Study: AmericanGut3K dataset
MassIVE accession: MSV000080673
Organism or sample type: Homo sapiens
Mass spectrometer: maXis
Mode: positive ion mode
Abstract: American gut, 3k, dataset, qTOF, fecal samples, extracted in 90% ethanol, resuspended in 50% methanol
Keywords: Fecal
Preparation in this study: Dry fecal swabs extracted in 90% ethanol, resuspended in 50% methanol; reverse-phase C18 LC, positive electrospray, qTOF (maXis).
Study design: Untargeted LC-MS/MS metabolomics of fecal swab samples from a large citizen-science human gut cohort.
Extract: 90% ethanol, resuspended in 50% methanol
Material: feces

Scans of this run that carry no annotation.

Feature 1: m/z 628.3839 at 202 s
89.059:100, 133.086:91, 157.087:23, 177.112:34, 221.141:19, 349.185:37, 393.215:21, 437.237:19, 481.262:19, 611.364:77, 611.857:27, 613.346:19, 619.871:100, 620.378:77, 622.355:54, 622.852:82, 623.345:26, 628.390:37

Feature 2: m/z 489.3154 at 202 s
89.059:99, 133.086:100, 177.113:46, 188.103:15, 193.049:14, 210.115:21, 221.138:50, 232.132:18, 243.153:19, 254.143:19, 265.163:14, 472.291:44, 472.791:22, 480.802:48, 481.302:29, 481.807:16, 483.280:48, 483.790:14

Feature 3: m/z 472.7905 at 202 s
87.042:6, 89.060:100, 102.068:12, 124.080:13, 131.067:5, 133.085:98, 134.089:8, 146.093:13, 155.099:26, 164.104:8, 175.095:6, 177.112:34, 199.125:16, 221.138:21, 243.151:6, 461.771:5, 471.238:5, 471.259:6

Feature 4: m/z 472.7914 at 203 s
80.055:10, 87.041:7, 89.059:100, 90.063:8, 102.068:10, 103.037:7, 124.085:8, 131.069:11, 133.086:92, 134.094:8, 149.021:7, 155.101:28, 168.107:11, 177.112:53, 193.048:18, 199.127:16, 221.137:29, 265.160:8

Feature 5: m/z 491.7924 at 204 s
87.043:9, 89.059:80, 102.068:13, 124.080:17, 133.085:100, 149.025:10, 155.101:14, 166.091:9, 177.113:64, 193.048:77, 199.125:13, 210.118:13, 221.139:23, 237.073:10, 472.289:14, 475.217:20, 480.798:15, 483.282:19

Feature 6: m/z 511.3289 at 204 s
89.059:100, 124.080:13, 133.085:88, 144.076:13, 166.090:20, 177.112:39, 221.138:28, 232.131:9, 243.153:17, 265.167:19, 494.300:41, 494.805:21, 502.812:46, 503.318:58, 503.822:16, 505.293:47, 505.792:12, 511.328:19

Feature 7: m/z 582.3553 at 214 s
89.059:98, 102.069:22, 103.040:13, 117.092:11, 124.081:27, 133.085:100, 155.100:28, 177.112:72, 178.117:14, 193.049:16, 199.126:23, 221.138:36, 243.151:19, 265.161:20, 309.192:11, 353.217:11, 579.346:24, 580.354:19

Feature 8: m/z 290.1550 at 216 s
84.082:2, 101.037:1, 107.084:2, 167.077:2, 176.026:1, 177.008:2, 195.135:3, 196.112:2, 230.208:2, 239.117:2, 244.115:4, 246.128:49, 246.939:2, 247.132:5, 259.139:2, 261.153:2, 278.061:2, 290.154:100

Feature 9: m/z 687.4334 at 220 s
87.047:11, 89.058:82, 102.068:11, 131.083:17, 133.087:100, 144.078:18, 155.103:11, 177.112:39, 190.128:10, 221.140:17, 297.185:9, 319.160:11, 670.423:11, 678.923:28, 679.419:45, 680.429:13, 681.398:40, 687.431:77

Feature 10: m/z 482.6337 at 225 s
80.054:20, 83.048:15, 87.043:10, 89.058:100, 127.112:12, 133.085:91, 155.098:12, 168.106:16, 169.100:21, 177.115:30, 195.120:16, 215.130:12, 221.143:28, 281.185:11, 283.139:14, 463.218:11, 480.233:14, 480.266:14

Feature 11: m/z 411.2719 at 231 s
93.069:4, 133.084:5, 169.088:4, 175.071:4, 195.103:4, 199.132:8, 203.153:4, 207.110:5, 213.083:4, 258.141:4, 348.101:4, 354.207:4, 356.274:4, 409.152:5, 409.174:4, 409.251:4, 409.285:4, 411.272:100

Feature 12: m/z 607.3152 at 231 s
89.059:21, 133.087:23, 141.089:13, 180.102:82, 239.121:13, 258.130:13, 283.143:12, 287.135:16, 301.153:69, 303.136:19, 303.168:34, 304.172:12, 315.134:38, 317.150:100, 318.154:34, 319.161:21, 555.252:22, 605.299:18

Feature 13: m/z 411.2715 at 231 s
126.091:3, 133.080:2, 152.122:2, 159.121:3, 178.092:2, 199.136:3, 208.134:2, 223.103:3, 228.095:3, 349.166:2, 351.247:3, 373.196:3, 388.097:2, 395.250:3, 409.164:3, 409.211:5, 409.255:10, 411.272:100

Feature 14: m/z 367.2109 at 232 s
107.088:12, 133.083:9, 143.088:7, 177.130:7, 199.134:10, 231.135:11, 236.179:7, 271.262:7, 279.093:7, 279.164:7, 296.187:7, 298.169:7, 312.690:8, 333.207:8, 349.247:7, 351.209:9, 365.187:9, 367.211:100

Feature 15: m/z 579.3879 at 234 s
89.060:22, 131.085:22, 133.086:48, 159.110:22, 177.113:32, 185.132:21, 189.165:21, 199.150:21, 221.141:30, 405.309:29, 411.325:21, 441.335:100, 452.328:38, 469.343:44, 470.336:25, 563.360:34, 576.309:21, 577.332:57

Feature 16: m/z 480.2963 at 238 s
99.045:8, 107.084:8, 171.116:7, 181.095:5, 185.133:9, 193.072:5, 224.161:6, 301.222:11, 403.239:6, 403.259:6, 409.242:9, 445.260:33, 446.274:10, 463.268:100, 464.274:22, 465.271:11, 477.325:6, 478.285:6

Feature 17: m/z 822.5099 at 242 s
119.087:17, 123.080:29, 129.070:18, 131.088:24, 133.087:20, 155.086:37, 157.098:15, 167.112:22, 215.125:78, 219.141:27, 268.171:17, 279.142:23, 303.180:21, 430.239:15, 535.668:19, 813.172:21, 820.468:25, 822.508:100

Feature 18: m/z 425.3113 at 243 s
117.090:100, 126.093:16, 128.074:16, 134.095:20, 163.106:21, 175.130:26, 197.101:18, 197.124:16, 211.956:18, 213.150:25, 251.190:22, 275.180:18, 293.168:25, 305.140:32, 360.245:17, 365.154:29, 423.174:36, 423.265:17

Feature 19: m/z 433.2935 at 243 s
144.043:20, 146.026:50, 161.131:66, 229.120:18, 253.077:24, 271.175:15, 293.213:29, 299.201:18, 355.264:15, 379.256:16, 380.270:28, 390.299:21, 397.277:60, 398.285:15, 414.333:100, 415.286:17, 415.334:38, 416.342:17

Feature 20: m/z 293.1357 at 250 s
95.084:16, 129.088:7, 133.063:8, 143.104:8, 147.126:9, 155.104:9, 159.116:10, 171.119:7, 193.131:7, 213.089:8, 215.140:7, 228.123:11, 230.235:7, 233.111:33, 242.126:8, 251.027:10, 289.052:8, 293.139:100

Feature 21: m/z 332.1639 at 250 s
109.095:4, 121.102:3, 146.109:3, 149.061:3, 152.120:3, 156.075:4, 203.063:4, 211.136:4, 212.925:4, 242.064:3, 269.181:4, 288.140:22, 289.139:6, 310.176:5, 315.190:4, 323.057:3, 330.193:5, 332.166:100

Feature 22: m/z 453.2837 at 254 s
120.076:7, 147.121:4, 179.064:4, 185.074:5, 215.102:5, 227.145:5, 238.175:7, 241.180:5, 258.094:6, 391.245:5, 393.229:5, 393.257:8, 417.284:5, 438.136:5, 450.257:7, 451.266:21, 451.312:9, 453.282:100

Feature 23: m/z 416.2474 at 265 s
105.068:7, 135.114:5, 156.081:6, 158.092:5, 184.115:9, 187.078:5, 224.112:7, 225.114:8, 230.122:100, 231.127:11, 242.125:7, 288.125:26, 290.134:6, 321.220:6, 400.205:6, 414.223:6, 414.276:6, 416.247:68

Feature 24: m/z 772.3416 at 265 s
87.045:10, 89.058:11, 133.087:22, 149.097:10, 163.112:11, 193.048:25, 213.136:11, 226.113:9, 341.069:13, 385.091:100, 386.096:39, 429.116:23, 429.277:11, 430.121:11, 755.318:21, 756.316:12, 769.415:10, 770.414:18

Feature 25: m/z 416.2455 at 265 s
147.120:6, 149.097:4, 159.116:4, 170.112:4, 184.116:22, 185.116:9, 216.101:6, 221.118:4, 224.109:5, 230.120:100, 231.128:13, 242.122:4, 253.145:4, 288.128:20, 368.128:4, 406.202:4, 414.332:4, 416.248:46

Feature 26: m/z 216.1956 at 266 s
87.043:5, 96.048:5, 105.039:4, 109.919:4, 115.057:7, 125.048:7, 135.119:4, 155.973:4, 156.148:4, 158.028:5, 159.081:4, 174.184:100, 175.188:20, 178.074:5, 185.105:3, 188.158:4, 198.187:8, 216.194:94

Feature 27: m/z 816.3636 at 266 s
89.060:9, 121.071:14, 131.084:15, 133.083:18, 149.095:11, 151.075:14, 169.087:13, 193.051:19, 194.052:10, 213.143:10, 359.142:9, 385.092:100, 386.093:21, 392.244:12, 429.115:24, 781.752:11, 799.345:17, 816.357:36

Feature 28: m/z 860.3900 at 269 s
123.081:10, 133.085:13, 173.095:9, 193.051:19, 203.106:9, 221.135:10, 229.094:8, 265.142:8, 301.164:13, 385.094:100, 386.097:18, 386.253:9, 429.124:18, 457.939:9, 686.602:9, 843.354:17, 857.441:11, 860.382:51

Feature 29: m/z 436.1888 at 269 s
117.073:15, 119.086:15, 135.120:11, 141.068:8, 159.119:10, 177.126:14, 195.145:8, 221.142:11, 242.095:13, 260.103:9, 265.158:10, 346.163:12, 347.154:8, 357.285:9, 393.317:8, 434.202:14, 434.251:9, 436.191:100

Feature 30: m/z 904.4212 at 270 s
89.060:21, 97.064:14, 129.068:17, 131.085:26, 133.105:14, 157.086:11, 175.109:16, 177.092:11, 178.172:11, 183.114:20, 193.055:20, 385.090:100, 386.090:28, 399.152:12, 429.115:17, 447.249:12, 455.216:13, 704.679:12

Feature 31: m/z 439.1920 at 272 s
121.064:10, 131.087:12, 135.119:17, 137.068:8, 143.085:8, 148.123:8, 159.119:20, 160.124:8, 171.130:11, 288.106:8, 319.150:24, 377.342:9, 379.177:37, 403.272:9, 421.293:8, 424.249:8, 437.202:10, 439.190:100

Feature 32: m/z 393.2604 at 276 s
105.071:6, 121.098:6, 133.106:6, 135.119:7, 189.133:5, 200.168:5, 215.174:5, 227.200:8, 249.071:5, 333.220:5, 354.193:6, 354.714:5, 368.748:5, 374.314:7, 381.094:5, 391.202:14, 391.245:18, 393.262:100

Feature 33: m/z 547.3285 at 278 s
136.079:7, 157.125:8, 197.074:7, 255.150:27, 327.183:7, 348.206:15, 359.262:8, 363.234:7, 378.188:8, 422.244:82, 423.249:31, 424.255:11, 477.238:8, 527.317:7, 544.348:9, 545.271:7, 545.309:22, 547.331:100

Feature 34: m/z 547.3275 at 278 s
152.063:6, 162.092:11, 185.132:10, 187.154:8, 226.147:8, 250.114:6, 255.149:64, 256.148:6, 334.188:10, 336.197:7, 348.214:11, 386.213:6, 420.219:10, 422.246:100, 423.245:27, 545.270:7, 545.345:22, 547.324:85

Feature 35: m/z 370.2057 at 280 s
88.022:2, 116.075:2, 129.068:2, 132.012:10, 133.016:3, 145.103:4, 146.026:2, 147.118:2, 161.130:5, 237.163:2, 264.178:4, 301.257:3, 310.185:15, 317.204:2, 324.195:15, 325.205:5, 368.266:4, 370.207:100

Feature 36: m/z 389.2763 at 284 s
97.064:10, 109.063:8, 119.084:5, 123.080:7, 145.102:7, 159.115:4, 185.133:5, 209.134:6, 215.143:4, 227.145:7, 323.237:34, 324.238:7, 333.219:7, 351.232:21, 369.242:100, 370.245:31, 371.251:4, 387.253:65

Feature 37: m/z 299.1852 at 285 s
83.048:15, 107.083:11, 108.053:10, 121.098:16, 137.136:24, 145.848:14, 149.025:10, 175.147:14, 179.141:11, 187.134:14, 205.125:16, 254.040:12, 254.190:20, 266.881:11, 267.119:11, 294.159:12, 297.206:20, 299.186:100

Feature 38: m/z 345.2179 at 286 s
146.060:6, 162.062:7, 172.953:5, 185.065:11, 186.075:9, 205.065:9, 206.063:15, 207.075:8, 216.062:6, 219.076:8, 221.094:5, 240.224:5, 266.157:5, 284.199:8, 285.198:39, 286.202:12, 313.095:5, 345.220:100

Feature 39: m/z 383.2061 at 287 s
95.086:11, 111.083:9, 119.088:11, 121.103:10, 128.065:10, 143.088:12, 145.098:23, 156.088:8, 163.146:8, 177.124:7, 178.089:8, 240.183:9, 261.990:9, 265.177:8, 293.075:8, 294.182:9, 307.665:8, 381.186:100

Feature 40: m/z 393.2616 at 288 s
95.086:5, 97.104:4, 101.039:4, 107.962:4, 146.096:4, 152.112:5, 193.123:6, 195.167:5, 255.186:4, 275.127:5, 299.239:5, 327.275:4, 335.148:7, 355.252:5, 373.274:9, 391.248:5, 391.274:4, 393.261:100

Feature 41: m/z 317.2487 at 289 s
113.001:5, 116.075:4, 119.091:6, 121.064:15, 121.098:13, 131.063:4, 131.086:6, 145.100:8, 147.077:9, 161.131:6, 179.143:12, 197.150:5, 205.131:4, 239.165:16, 241.106:5, 246.128:100, 247.130:15, 255.160:5

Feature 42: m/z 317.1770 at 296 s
81.068:6, 123.079:5, 123.118:15, 135.113:6, 147.072:4, 149.058:4, 163.151:14, 164.147:5, 179.070:13, 181.157:10, 220.014:7, 241.171:9, 246.127:100, 247.134:18, 248.128:4, 289.162:4, 315.223:7, 317.176:23

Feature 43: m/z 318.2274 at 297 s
81.067:7, 123.117:46, 124.119:9, 135.116:7, 151.115:6, 163.150:32, 164.841:4, 179.068:5, 179.140:14, 181.159:8, 183.139:9, 241.179:15, 243.158:12, 246.127:100, 247.130:18, 256.265:12, 260.065:4, 316.206:99

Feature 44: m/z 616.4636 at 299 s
117.092:74, 175.132:52, 212.916:14, 233.174:21, 244.923:14, 245.938:16, 247.933:19, 267.942:20, 321.150:18, 475.994:15, 540.012:21, 558.011:19, 599.450:25, 600.439:13, 613.282:21, 614.303:15, 614.395:17, 616.466:100

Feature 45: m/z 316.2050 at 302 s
121.101:25, 123.118:18, 135.119:8, 137.100:9, 150.036:10, 163.145:28, 179.143:30, 181.159:21, 203.142:8, 235.152:10, 239.163:13, 241.178:17, 246.128:44, 247.129:8, 256.262:8, 314.263:7, 314.694:7, 316.205:100

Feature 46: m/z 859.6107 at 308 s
119.088:11, 205.156:25, 207.169:11, 247.168:12, 248.174:10, 299.260:9, 325.252:32, 335.230:10, 353.246:13, 371.258:78, 389.272:100, 390.266:19, 407.327:25, 425.343:17, 471.350:36, 472.349:13, 856.411:12, 857.368:18

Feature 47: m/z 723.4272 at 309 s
89.058:8, 131.024:4, 143.092:4, 187.143:4, 199.149:4, 234.095:4, 325.248:6, 343.228:5, 371.259:6, 411.250:100, 412.257:37, 413.256:4, 437.193:14, 438.206:5, 445.222:7, 449.754:4, 485.250:4, 643.343:6

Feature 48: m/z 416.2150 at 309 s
107.085:2, 119.085:100, 120.090:11, 133.063:2, 135.079:21, 136.084:2, 147.064:2, 221.154:2, 281.141:2, 281.180:2, 341.194:3, 416.216:7

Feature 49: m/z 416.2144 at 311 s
103.039:3, 119.085:100, 120.088:9, 135.080:16, 147.068:2, 161.130:3, 221.155:6, 281.133:3, 281.170:4, 337.121:2, 355.271:3, 373.155:2, 397.277:2, 397.315:4, 409.150:4, 414.241:4, 414.276:3, 414.343:3

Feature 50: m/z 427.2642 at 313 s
95.086:3, 105.075:3, 155.010:5, 211.204:8, 233.157:5, 249.018:3, 255.251:3, 285.242:100, 285.349:4, 286.245:19, 365.208:8, 366.206:3, 407.289:4, 408.248:17, 409.248:5, 425.220:5, 425.253:3, 427.263:7

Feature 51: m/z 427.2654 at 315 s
81.029:4, 121.059:4, 121.099:4, 123.081:4, 195.112:5, 211.201:3, 216.063:3, 229.215:5, 247.166:4, 254.250:6, 275.185:3, 285.244:100, 286.246:20, 365.208:12, 408.250:11, 409.255:9, 425.212:4, 427.264:8

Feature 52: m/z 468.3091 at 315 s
104.107:100, 109.103:28, 119.087:25, 145.105:23, 161.130:18, 181.059:16, 184.075:81, 187.149:46, 197.069:17, 287.159:28, 299.257:97, 322.237:18, 338.303:17, 365.326:19, 395.294:17, 407.207:31, 423.323:22, 466.270:50

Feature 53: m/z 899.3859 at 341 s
133.087:9, 143.084:12, 145.104:12, 149.132:10, 277.194:12, 337.221:9, 397.238:9, 518.279:11, 537.282:9, 779.362:11, 835.361:9, 837.393:17, 839.375:19, 840.377:12, 895.413:12, 895.475:10, 897.411:36, 899.395:100

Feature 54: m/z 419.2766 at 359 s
81.069:3, 95.082:5, 121.103:4, 125.018:4, 135.120:6, 169.141:4, 177.092:4, 177.165:5, 185.136:4, 217.038:4, 262.234:4, 297.216:3, 317.253:5, 402.300:5, 403.283:4, 415.184:8, 417.347:5, 419.274:100

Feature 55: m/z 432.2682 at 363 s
160.046:3, 177.160:5, 187.147:3, 209.132:3, 235.204:6, 241.130:2, 270.134:3, 271.221:2, 295.224:4, 320.111:3, 355.252:11, 357.227:7, 362.188:13, 363.199:9, 395.292:4, 413.300:4, 430.262:6, 432.269:100

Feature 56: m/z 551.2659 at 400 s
147.119:6, 231.210:36, 232.214:13, 408.231:9, 423.258:6, 435.216:7, 449.230:6, 451.250:7, 471.296:9, 472.303:7, 493.285:8, 495.272:5, 523.276:18, 524.280:6, 536.239:7, 537.255:6, 549.337:7, 551.267:100

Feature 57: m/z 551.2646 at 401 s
89.059:7, 133.087:5, 147.117:4, 161.129:3, 231.211:31, 232.217:6, 369.339:3, 393.206:3, 411.281:4, 433.253:6, 471.295:10, 472.302:4, 495.277:4, 508.250:4, 523.273:11, 524.276:7, 549.333:6, 551.267:100

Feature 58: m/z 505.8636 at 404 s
89.059:100, 121.099:14, 131.068:16, 133.087:63, 142.025:20, 177.111:50, 199.126:14, 221.141:43, 265.163:17, 271.270:27, 279.207:16, 290.234:17, 309.193:21, 406.253:16, 503.272:21, 503.314:18, 503.349:18, 504.350:14

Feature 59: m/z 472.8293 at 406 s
89.059:100, 133.085:97, 144.078:25, 166.092:14, 177.112:51, 183.208:15, 188.106:22, 199.128:15, 210.115:20, 221.139:20, 232.130:21, 362.222:34, 373.216:27, 373.712:18, 461.844:26, 462.333:13, 464.317:31, 472.827:15

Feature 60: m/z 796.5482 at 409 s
89.059:3, 133.086:3, 255.233:2, 792.596:6, 793.595:3, 794.533:2, 794.589:2, 796.547:100

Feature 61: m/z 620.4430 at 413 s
245.935:3, 246.919:3, 247.933:3, 255.233:3, 269.939:2, 287.946:2, 289.943:3, 290.927:3, 331.955:3, 393.970:3, 413.978:3, 415.971:3, 455.985:3, 475.996:4, 477.992:5, 540.006:10, 558.016:4, 620.443:100

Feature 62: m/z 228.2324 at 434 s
83.086:11, 84.078:5, 135.116:3, 186.109:4, 228.230:100

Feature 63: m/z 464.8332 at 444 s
85.100:27, 89.060:71, 126.021:21, 133.088:77, 144.079:29, 166.091:23, 177.112:100, 188.102:33, 221.134:23, 232.129:29, 254.147:21, 351.202:80, 352.206:19, 449.390:29, 456.322:38, 456.819:55, 457.323:19, 463.322:28

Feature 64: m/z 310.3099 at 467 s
81.070:10, 83.086:8, 97.063:11, 97.099:7, 117.070:7, 119.085:8, 123.117:8, 135.115:8, 136.127:9, 159.123:7, 161.137:8, 171.119:12, 175.153:9, 211.144:9, 293.250:7, 293.283:12, 294.290:11, 310.307:100

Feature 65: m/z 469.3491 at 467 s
91.051:6, 133.090:6, 144.083:11, 159.092:8, 164.107:6, 188.071:19, 217.202:7, 229.041:6, 289.288:10, 312.243:7, 399.282:6, 466.310:11, 466.378:11, 466.438:6, 466.540:33, 467.330:7, 467.541:20, 469.347:100

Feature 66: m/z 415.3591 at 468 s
101.049:5, 119.083:10, 135.083:6, 145.100:9, 151.074:100, 152.079:8, 161.135:8, 162.136:6, 163.076:6, 163.111:5, 177.092:11, 191.107:30, 205.125:10, 255.204:9, 273.228:11, 309.279:14, 413.344:10, 415.360:14

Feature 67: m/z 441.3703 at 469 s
85.030:20, 95.086:24, 97.066:14, 109.102:13, 111.115:13, 121.099:22, 123.115:15, 147.117:22, 175.143:20, 189.162:12, 191.181:25, 193.140:13, 217.198:14, 243.208:12, 291.240:13, 303.271:12, 439.360:19, 441.367:100

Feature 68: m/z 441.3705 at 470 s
93.070:13, 109.099:18, 133.100:11, 135.118:15, 149.127:11, 163.090:11, 165.091:16, 175.148:16, 205.120:12, 209.159:13, 227.178:11, 291.233:15, 303.271:13, 425.344:13, 439.298:16, 439.515:13, 439.853:12, 441.365:100

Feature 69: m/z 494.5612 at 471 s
135.119:5, 161.135:4, 167.063:4, 170.102:5, 177.112:8, 244.130:4, 247.247:6, 283.265:3, 288.188:3, 297.279:54, 298.277:8, 299.287:7, 408.097:3, 475.289:5, 475.383:4, 477.397:4, 478.388:4, 494.567:100

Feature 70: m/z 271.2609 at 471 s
85.101:100, 89.066:34, 101.058:30, 121.100:36, 151.150:28, 167.143:32, 269.735:32

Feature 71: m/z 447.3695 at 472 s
85.105:6, 103.037:9, 117.068:8, 131.089:7, 133.102:14, 148.123:6, 149.099:5, 197.130:5, 220.144:6, 245.141:6, 283.264:12, 290.168:6, 297.279:100, 298.278:31, 411.284:7, 429.377:6, 430.330:8, 445.361:11

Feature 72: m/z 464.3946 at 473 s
81.069:7, 95.083:6, 126.021:18, 185.129:6, 215.185:9, 276.142:6, 297.280:100, 298.280:26, 304.162:7, 311.296:7, 341.281:9, 367.297:6, 405.299:7, 427.360:6, 447.371:15, 448.361:8, 449.387:6, 462.407:8

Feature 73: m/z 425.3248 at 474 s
95.085:7, 123.116:5, 124.076:6, 135.096:6, 143.071:7, 161.132:7, 168.079:7, 182.099:11, 203.177:7, 271.240:6, 285.236:7, 315.994:7, 343.318:5, 380.320:7, 422.340:5, 423.305:8, 423.347:8, 425.324:100

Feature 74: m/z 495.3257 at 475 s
85.101:5, 87.044:10, 89.058:12, 99.116:4, 127.144:3, 133.083:11, 155.009:3, 155.096:3, 175.096:6, 177.111:15, 267.268:8, 311.295:100, 312.297:14, 313.295:5, 484.834:7, 485.338:4, 493.374:4, 495.322:81
